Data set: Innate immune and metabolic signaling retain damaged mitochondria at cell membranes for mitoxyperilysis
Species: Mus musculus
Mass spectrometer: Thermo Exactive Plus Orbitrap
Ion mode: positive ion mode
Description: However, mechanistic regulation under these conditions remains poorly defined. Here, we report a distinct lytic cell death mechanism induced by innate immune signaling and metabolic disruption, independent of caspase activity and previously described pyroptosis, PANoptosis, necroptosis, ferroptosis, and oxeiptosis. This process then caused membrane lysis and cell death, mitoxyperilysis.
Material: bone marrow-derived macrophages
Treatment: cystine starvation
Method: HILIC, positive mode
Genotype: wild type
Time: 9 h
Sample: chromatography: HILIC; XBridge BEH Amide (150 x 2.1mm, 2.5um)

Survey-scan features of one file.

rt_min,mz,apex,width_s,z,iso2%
6.40,102.055,1.7e6,18,-,-
6.40,237.221,3.0e5,46,-,-
6.44,124.076,1.3e6,9,-,-
6.44,217.154,3.5e5,25,-,-
6.44,259.205,2.5e5,132,-,-
6.44,68.037,2.2e5,83,-,-
6.51,206.103,2.2e5,120,-,-
6.55,213.159,8.5e5,19,1,-
6.55,312.289,6.9e5,39,1,-
6.55,227.175,4.1e5,49,-,-
6.55,215.175,3.9e5,30,-,-
6.55,351.242,2.6e5,25,-,-
6.55,74.113,2.3e5,37,-,-
6.59,188.141,5.4e5,16,-,-
6.63,124.076,1.4e6,12,-,-
6.67,81.070,2.4e5,129,-,-
6.67,75.055,2.4e5,97,-,-
6.67,169.133,2.3e5,32,-,-
6.67,87.055,2.2e5,88,-,-
6.78,124.050,9.7e5,58,-,-
6.78,142.061,4.2e5,113,-,-
6.78,100.050,2.6e5,146,-,-
6.82,98.047,2.4e6,19,-,-
6.82,124.076,2.0e6,12,-,-
6.82,156.077,1.1e6,28,-,-
6.82,95.024,6.5e5,53,-,-
6.82,162.090,5.9e5,19,-,-
6.82,154.097,5.3e5,25,-,-
6.82,108.068,3.2e5,28,-,-
6.82,153.077,2.8e5,78,-,-
6.82,114.066,2.5e5,217,-,-
6.82,97.065,2.5e5,76,-,-
6.86,138.066,1.2e6,44,-,-
6.86,238.154,6.5e5,118,-,-
6.86,97.040,2.7e5,55,-,-
6.86,99.080,2.5e5,46,-,-
6.90,126.093,4.8e5,23,-,-
6.90,82.033,2.6e5,51,-,-
6.94,123.043,3.0e5,32,-,-
6.98,107.060,2.3e6,28,1,-
6.98,82.048,1.5e6,18,-,-
6.98,135.079,1.2e6,46,-,-
6.98,94.052,6.9e5,46,-,-
6.98,166.108,4.4e5,16,-,-
7.01,134.081,6.7e5,37,-,-
7.05,346.221,1.9e6,25,1,-
7.05,203.139,5.5e5,28,-,-
7.21,165.113,2.6e5,58,-,-
7.24,537.259,2.4e5,16,-,-
7.28,104.070,2.7e6,19,-,-
7.32,194.154,4.4e5,37,-,-
7.32,124.052,4.0e5,72,-,-
7.51,339.288,1.7e6,14,1,-
7.51,485.357,9.3e5,23,1,-
7.51,521.334,2.5e5,23,-,-
7.51,313.273,2.3e5,21,-,-
7.55,243.182,2.0e6,21,2,-
7.55,166.097,1.1e6,118,1,-
7.67,126.093,3.3e5,35,-,-
7.67,124.123,3.1e5,23,-,-
7.71,384.771,6.8e5,30,2,-
7.71,256.850,2.9e5,16,-,-
7.74,147.138,2.4e5,39,-,-
7.78,74.113,3.0e5,63,-,-
7.86,88.076,1.3e6,302,-,-
7.86,226.143,5.4e5,88,-,-
7.86,133.086,5.3e5,23,-,-
7.86,217.104,5.1e5,21,-,-
7.86,212.149,2.6e5,18,-,-
7.90,240.180,1.4e6,23,1,-
7.90,201.159,3.0e5,83,-,-
7.90,116.070,2.7e5,90,-,-
7.94,74.079,3.1e5,12,-,-
7.94,165.077,2.7e5,9,-,-
7.98,171.185,3.4e5,126,-,-
8.01,193.170,1.2e6,346,-,-
8.01,87.092,5.6e5,109,-,-
8.01,60.056,2.5e5,71,-,-
8.05,90.055,2.0e6,16,-,-
8.05,168.123,5.2e5,23,-,-
8.05,173.078,4.4e5,23,-,-
8.05,74.080,2.8e5,12,-,-
8.09,208.190,1.2e6,138,-,-
8.09,165.077,2.4e5,17,-,-
8.13,284.206,7.2e5,21,1,-
8.17,239.148,2.0e6,28,1,-
8.17,577.518,6.6e5,14,1,-
8.17,766.556,2.7e5,14,1,-
8.17,146.173,2.3e5,90,-,-
8.17,256.175,2.2e5,30,-,-
8.21,257.185,1.1e6,64,1,-
8.21,794.587,5.4e5,14,1,-
8.33,145.170,2.6e6,114,-,-
8.33,124.052,7.8e5,49,-,-
8.33,283.174,7.0e5,19,1,-
8.33,199.001,6.7e5,19,-,-
8.33,328.232,3.6e5,19,-,-
8.37,300.201,6.9e5,19,1,-
8.37,157.975,4.5e5,29,-,-
8.45,141.102,9.6e5,41,1,-
